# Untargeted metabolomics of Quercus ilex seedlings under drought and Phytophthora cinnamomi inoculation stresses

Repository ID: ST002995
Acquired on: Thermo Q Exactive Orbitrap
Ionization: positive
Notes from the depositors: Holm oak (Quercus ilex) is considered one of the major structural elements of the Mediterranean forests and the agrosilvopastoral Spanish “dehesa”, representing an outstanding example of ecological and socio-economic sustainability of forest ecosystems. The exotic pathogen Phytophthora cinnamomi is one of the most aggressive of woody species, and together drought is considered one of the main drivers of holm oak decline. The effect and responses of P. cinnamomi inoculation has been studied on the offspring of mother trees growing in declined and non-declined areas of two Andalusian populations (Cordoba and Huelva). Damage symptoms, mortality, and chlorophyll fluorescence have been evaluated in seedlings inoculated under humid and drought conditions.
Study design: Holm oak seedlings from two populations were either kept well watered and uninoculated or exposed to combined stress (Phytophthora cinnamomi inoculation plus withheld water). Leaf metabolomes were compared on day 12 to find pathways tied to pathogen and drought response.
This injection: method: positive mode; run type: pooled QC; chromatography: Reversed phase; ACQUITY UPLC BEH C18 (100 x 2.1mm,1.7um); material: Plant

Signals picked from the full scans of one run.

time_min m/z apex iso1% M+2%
5.58 301.0338 1.1e6 - -
5.58 312.1138 9.1e5 - -
5.58 167.1427 8.8e5 - -
5.58 507.2037 8.8e5 - -
5.59 137.0594 3.7e6 - -
5.59 179.1064 1.2e6 - -
5.59 293.1014 1.1e6 - -
5.59 303.1221 1.0e6 - -
5.59 507.1828 9.2e5 - -
5.61 601.2090 5.2e6 26 -
5.61 200.1430 3.6e6 - -
5.61 171.1375 1.9e6 - -
5.61 525.1567 1.5e6 - -
5.61 251.1613 1.1e6 - -
5.62 153.0907 8.5e6 - -
5.62 227.1273 7.8e6 - -
5.62 209.1171 7.3e6 - -
5.62 167.0699 6.7e6 - -
5.62 133.1009 5.5e6 9 -
5.62 127.0751 4.2e6 - -
5.62 437.1223 3.5e6 26 -
5.62 111.0802 2.8e6 - -
5.62 515.1879 2.7e6 31 -
5.62 225.1118 1.9e6 - -
5.62 83.0853 1.8e6 - -
5.62 113.0594 1.8e6 - -
5.62 311.1162 1.5e6 - -
5.62 435.1277 1.3e6 - -
5.62 125.0958 1.3e6 - -
5.62 247.0935 1.2e6 - -
5.62 273.0751 1.2e6 - -
5.62 239.1247 1.1e6 - -
5.63 495.1123 4.0e6 - -
5.63 165.0907 2.0e6 - -
5.63 385.1461 1.9e6 - -
5.63 517.0942 1.6e6 - -
5.63 510.2327 1.6e6 - -
5.63 380.1906 1.2e6 - -
5.63 317.1014 1.1e6 - -
5.63 558.2535 1.0e6 - -
5.63 244.1902 1.0e6 - -
5.65 109.1010 9.4e6 - -
5.65 555.2636 5.4e6 23 -
5.65 191.1038 5.0e6 - -
5.65 331.1533 4.9e6 - -
5.65 109.0646 4.1e6 - -
5.65 572.2902 3.3e6 - -
5.65 563.2088 2.2e6 26 -
5.65 619.2561 2.2e6 25 -
5.65 297.1090 1.5e6 - -
5.65 547.2351 1.5e6 - -
5.65 435.2219 1.1e6 - -
5.65 613.2248 1.0e6 - -
5.65 597.2740 9.4e5 - -
5.65 625.2244 8.7e5 - -
5.66 134.9962 5.5e6 - -
5.66 241.0676 1.2e6 - -
5.66 387.2005 1.2e6 - -
5.67 419.1692 8.4e6 24 -
5.67 598.2483 7.2e6 35 -
5.67 209.0805 5.4e6 10 -
5.67 428.2118 4.3e6 20 -
5.67 405.3140 3.6e6 - -
5.67 114.0911 2.5e6 - -
5.67 416.3050 2.4e6 - -
5.67 411.1852 1.9e6 - -
5.67 362.7695 1.8e6 - -
5.67 145.0856 1.7e6 - -
5.67 467.1514 1.5e6 - -
5.67 361.1638 1.4e6 - -
5.67 393.1747 1.2e6 - -
5.69 121.1009 9.3e6 10 -
5.69 364.1959 8.5e6 16 -
5.69 469.1808 5.5e6 24 -
5.69 429.1726 5.4e6 17 -
5.69 311.1484 5.2e6 17 -
5.69 491.1623 4.1e6 - -
5.69 123.1165 3.7e6 12 -
5.69 265.1066 3.7e6 - -
5.69 181.1219 3.1e6 - -
5.69 335.1329 2.4e6 - -
5.69 424.2168 2.0e6 - -
5.69 333.1326 2.0e6 - -
5.69 486.2071 1.8e6 - -
5.69 303.1222 1.7e6 - -
5.69 327.1584 1.6e6 - -
5.69 185.1169 1.5e6 - -
5.69 205.0857 1.4e6 - -
5.69 389.1797 1.3e6 - -
5.69 505.2247 1.2e6 - -
5.69 345.1690 1.1e6 - -
5.69 254.0674 1.1e6 - -
5.69 347.1692 8.8e5 - -
5.70 209.1143 7.4e6 - -
5.70 482.2587 6.9e6 24 -
5.70 465.2322 4.7e6 21 -
5.70 447.2218 3.3e6 25 -
5.70 187.1325 1.5e6 - -
5.70 252.0931 1.4e6 - -
5.71 169.1220 9.7e6 11 -
5.71 347.1483 6.7e6 22 14
5.71 375.1431 5.3e6 24 -
5.71 477.1933 4.8e6 - -
5.71 345.1326 4.6e6 21 -
5.71 461.1772 4.5e6 - -
5.71 595.2137 4.2e6 33 -
5.71 371.1669 4.0e6 - -
5.71 211.0961 3.3e6 - -
5.71 366.2116 2.8e6 - -
5.71 451.1565 2.0e6 - -
5.71 127.1115 1.2e6 - -
5.71 465.1726 1.0e6 - -
5.71 201.1482 9.4e5 - -
5.71 555.2218 9.1e5 - -
5.73 131.0489 9.5e6 9 -
5.73 591.2612 8.6e6 30 7
5.73 493.2058 7.2e6 26 -
5.73 211.1688 5.3e6 - -
5.73 193.0857 4.9e6 13 -
5.73 317.1378 3.7e6 - -
5.73 569.2793 3.2e6 25 -
5.73 457.1849 3.2e6 27 -
5.73 251.1612 2.7e6 - -
5.73 175.1478 1.8e6 - -
5.73 103.0540 1.6e6 - -
5.73 289.1641 1.5e6 - -
5.73 631.1282 1.4e6 - -
5.73 175.0750 1.3e6 - -
5.73 270.2059 1.2e6 - -
5.73 331.1744 1.2e6 - -
5.73 586.3058 1.2e6 - -
5.73 485.1984 1.1e6 - -
5.73 181.0284 1.1e6 - -
5.74 435.0914 8.7e6 23 -
5.74 433.2060 5.5e6 25 -
5.74 353.1565 4.0e6 17 -
5.74 445.1824 2.6e6 - -
5.74 303.0493 2.3e6 - -
5.74 623.0996 1.9e6 - -
5.74 245.0854 1.7e6 - -
5.74 457.0732 1.4e6 - -
5.74 253.1429 1.1e6 - -
5.74 348.2009 1.0e6 - -
5.76 247.1300 5.1e6 - -
5.76 415.1954 4.4e6 - -
5.76 427.1932 2.6e6 - -
5.76 566.2434 1.7e6 - -
5.76 413.2141 1.1e6 - -
5.77 426.2325 3.9e6 - -
5.77 431.1882 2.8e6 - -
5.77 491.1726 1.9e6 21 -
5.77 577.2245 1.8e6 - -
5.77 431.1668 1.8e6 - -
5.77 407.1692 1.3e6 - -
5.77 423.2001 9.8e5 - -
5.77 486.2173 9.1e5 - -
5.78 627.2400 8.5e6 33 8
5.78 193.1584 5.3e6 13 -
5.78 697.5209 4.4e6 39 -
5.78 350.2168 3.6e6 16 -
5.78 621.2717 1.6e6 - -
5.78 391.1743 1.5e6 - -
5.78 272.2215 1.4e6 - -
5.78 207.1014 1.4e6 - -
5.78 389.1588 1.4e6 - -
5.78 191.1036 1.2e6 - -
5.78 183.0649 1.0e6 - -
5.78 244.1902 9.9e5 - -
5.78 478.1966 9.7e5 - -
5.78 527.1726 9.2e5 - -
5.78 533.2189 8.7e5 - -
5.80 360.2550 5.8e6 49 -
5.80 429.1723 4.2e6 - -
5.80 561.1568 2.6e6 30 -
5.80 424.2168 1.8e6 - -
5.80 389.1795 1.5e6 - -
5.80 556.2019 1.3e6 - -
5.81 137.1322 4.6e6 - -
5.81 503.2088 2.5e6 24 -
5.81 343.1354 1.3e6 - -
5.81 166.0859 9.2e5 - -
5.82 401.2865 3.0e6 21 -
5.82 444.2218 2.7e6 - -
5.82 489.2307 2.1e6 22 -
5.82 155.1427 1.8e6 - -
5.82 404.2271 1.2e6 - -
5.82 427.1567 1.0e6 - -
5.82 379.3046 1.0e6 - -
5.84 415.1953 5.0e6 21 -
5.84 579.2190 4.4e6 30 -
5.84 547.2351 4.0e6 23 -
5.84 447.1464 3.9e6 - -
5.84 593.1640 2.7e6 - -
5.84 437.1222 2.7e6 - -
5.84 397.1848 2.3e6 26 -
5.84 245.0854 2.0e6 - -
5.84 379.1743 9.2e5 - -
5.84 435.1640 9.2e5 - -
5.85 191.1426 8.5e6 16 -
5.85 406.2427 6.2e6 20 -
5.85 249.1116 6.2e6 - -
5.85 409.1825 6.1e6 19 -
5.85 134.9962 5.9e6 - -
5.85 163.1325 5.6e6 - -
5.85 133.1009 4.4e6 - -
5.85 173.1321 2.9e6 - -
5.85 471.1827 2.9e6 19 -
5.85 129.0543 2.6e6 - -
5.85 241.1429 2.0e6 - -
5.85 238.1408 1.8e6 - -
5.85 492.2065 1.8e6 - -
5.85 442.1909 1.6e6 - -
5.85 147.1165 1.5e6 - -
5.85 267.1222 1.3e6 - -
5.85 273.1667 9.3e5 - -
5.85 525.2529 9.0e5 - -
5.87 216.1590 5.5e6 - -
5.87 449.1068 2.7e6 - -
5.87 114.0911 2.2e6 - -
5.87 389.2162 1.6e6 - -
5.87 471.0887 1.4e6 - -
5.87 233.0779 1.3e6 - -
5.87 493.1672 1.3e6 - -
5.87 525.2297 9.6e5 - -
5.88 569.2794 6.4e6 27 -
5.88 302.6904 4.7e6 37 -
5.88 653.1098 2.6e6 - -
5.88 310.6764 2.0e6 - -
5.88 304.1168 1.5e6 29 -
5.88 542.2585 1.1e6 - -
5.89 583.4530 7.1e6 32 -
5.89 435.2217 4.1e6 21 -
5.89 586.3056 3.9e6 30 -
5.89 611.4842 3.9e6 39 -
5.89 209.1143 3.8e6 - -
5.89 211.0961 1.9e6 - -
5.91 219.1011 5.0e6 - -
5.91 561.2507 5.0e6 25 -
5.91 479.1878 1.9e6 - -
5.91 539.2686 1.5e6 - -
5.91 163.1114 1.4e6 - -
5.91 233.1168 1.3e6 - -
5.91 175.1478 1.3e6 - -
5.91 369.1899 9.5e5 - -
5.91 333.1901 9.1e5 - -
5.91 283.1535 9.0e5 - -
5.91 289.0701 8.8e5 - -
5.92 350.2167 8.8e6 16 -
5.92 459.1253 2.7e6 - -
5.92 107.0488 1.4e6 - -
5.92 396.3089 1.3e6 - -
5.92 391.1735 1.1e6 - -
5.93 408.1642 5.0e6 - -
5.93 627.2400 4.3e6 36 -
5.93 413.1198 3.9e6 - -
5.93 413.1774 3.4e6 21 -
5.93 391.1380 3.1e6 - -
5.93 461.8557 2.3e6 59 -
5.93 472.8469 2.1e6 55 -
5.93 485.1985 2.0e6 22 -
5.93 449.0706 1.9e6 - -
5.93 207.1017 1.6e6 - -
5.93 523.1777 1.2e6 - -
5.93 378.2479 1.0e6 - -
5.95 451.1565 5.6e6 19 -
5.95 547.2140 3.8e6 29 -
5.95 401.2866 2.8e6 22 -
5.95 95.0853 2.6e6 - -
5.95 531.2399 1.6e6 - -
5.95 503.2091 1.6e6 - -
5.95 379.3046 1.3e6 - -
5.95 293.1014 1.1e6 - -
5.95 405.1284 1.1e6 - -
5.96 107.0853 6.6e6 - -
5.96 177.1634 5.0e6 - -
5.96 595.2135 4.7e6 - -
5.96 375.1431 4.4e6 - -
5.96 345.1326 4.3e6 - -
5.96 347.1483 4.3e6 - -
5.96 399.2709 4.2e6 21 -
5.96 397.2189 3.7e6 - -
5.96 195.1740 3.6e6 - -
5.96 392.2635 3.0e6 - -
5.96 193.1192 1.8e6 - -
5.96 419.3111 1.6e6 - -
5.96 442.2270 1.5e6 - -
5.96 93.0696 1.3e6 - -
5.96 165.1270 1.3e6 - -
5.96 425.2010 1.3e6 - -
5.96 593.2191 1.2e6 - -
5.96 377.2891 1.2e6 - -
5.96 247.1299 1.0e6 - -
5.96 508.2140 9.5e5 - -
5.97 416.2633 9.2e6 22 -
5.97 149.1322 7.1e6 - -
5.97 135.0801 5.5e6 - -
5.97 251.1612 5.0e6 13 -
5.97 121.1009 4.8e6 11 -
5.97 163.1477 2.5e6 - -
5.97 507.1124 2.3e6 - -
5.97 173.1321 2.2e6 - -
5.97 455.1579 2.2e6 - -
5.97 237.0752 2.2e6 - -
5.97 424.1168 2.0e6 - -
5.97 439.2428 1.8e6 - -
5.97 353.1953 1.8e6 - -
5.97 417.2110 1.7e6 - -
5.97 105.0696 1.4e6 - -
5.97 471.1299 1.2e6 - -
5.97 205.1431 1.2e6 - -
5.97 561.1935 1.0e6 - -
5.97 425.1238 9.9e5 - -
5.97 556.2395 9.8e5 - -
5.98 477.2111 9.2e6 27 -
5.98 227.1637 8.4e6 - -
5.98 227.1273 6.7e6 - -
5.98 476.2116 5.1e6 - -
5.98 249.1456 4.3e6 - -
5.98 452.2480 3.6e6 28 -
5.98 193.0492 3.5e6 - -
5.98 403.1566 2.0e6 - -
5.98 343.1533 1.9e6 - -
5.98 221.1168 1.7e6 - -
5.98 147.1165 1.6e6 - -
5.98 337.2090 1.5e6 - -
5.98 181.0857 1.4e6 - -
5.98 168.1015 1.4e6 - -
5.98 441.1901 1.3e6 - -
5.98 385.1627 1.3e6 - -
6.00 511.1776 6.8e6 23 -
6.00 171.1488 5.5e6 - -
6.00 471.0887 5.1e6 25 -
6.00 287.0543 3.6e6 - -
6.00 345.1690 2.4e6 26 -
6.00 249.1091 1.7e6 - -
6.00 205.0836 1.5e6 - -
6.00 459.1839 1.2e6 - -
6.00 149.0230 9.6e5 - -
6.00 475.1776 8.7e5 - -
6.00 177.0906 8.6e5 - -
6.01 211.0961 4.0e6 - -
6.01 615.1332 1.8e6 - -
6.03 517.2243 9.2e6 26 -
6.03 163.0750 6.6e6 11 -
6.03 558.2534 4.1e6 - -
6.03 131.0489 3.4e6 - -
6.03 377.1587 2.6e6 20 -
6.03 325.1275 2.5e6 - -
6.03 327.1584 2.3e6 20 -
6.03 525.2297 2.2e6 - -
6.03 495.2424 1.9e6 - -
6.03 503.2475 1.9e6 - -
6.03 512.2692 1.7e6 - -
6.03 607.2348 1.5e6 - -
6.03 547.2348 1.4e6 - -
6.03 523.2161 1.4e6 - -
6.03 471.1829 1.0e6 - -
6.03 359.1480 9.5e5 - -
6.03 545.2558 9.4e5 - -
6.04 585.1225 1.6e6 - -
6.04 371.1671 1.5e6 - -
6.04 527.1358 1.4e6 - -
6.04 343.1723 1.3e6 - -
6.04 507.2204 1.3e6 - -
6.04 575.1723 9.9e5 - -
6.04 359.2783 8.8e5 - -
6.05 211.1688 8.1e6 16 -
6.05 539.2686 4.9e6 26 -
6.05 556.2952 4.3e6 26 -
6.05 340.2588 4.0e6 41 -
6.05 406.2426 1.8e6 - -
6.05 289.1117 1.3e6 - -
6.05 279.1585 1.2e6 - -
6.05 543.2399 1.1e6 - -
6.05 229.1794 1.0e6 - -
6.07 411.1980 8.4e6 17 -
6.07 501.0992 8.2e6 25 -
6.07 361.1638 5.8e6 - -
6.07 225.1481 4.6e6 12 -
6.07 317.0648 4.0e6 - -
6.07 427.1929 2.9e6 21 -
6.07 810.6046 2.8e6 43 -
6.07 341.1376 2.5e6 - -
6.07 489.2298 1.9e6 30 -
6.07 413.1563 1.9e6 - -
6.07 179.1426 1.1e6 - -
6.07 461.1431 1.1e6 - -
6.08 509.1279 7.2e6 25 -
6.08 383.1457 4.0e6 - -
6.08 531.1098 2.5e6 - -
6.08 501.2296 2.1e6 25 -
6.08 419.0964 1.9e6 - -
6.08 417.2814 1.8e6 22 -
6.08 347.0752 1.7e6 - -
6.08 473.1984 1.5e6 - -
6.08 409.1460 1.4e6 - -
6.09 172.9780 1.7e6 - -
6.09 441.2086 1.4e6 - -
6.09 175.1477 1.3e6 - -
6.09 609.2310 1.3e6 - -
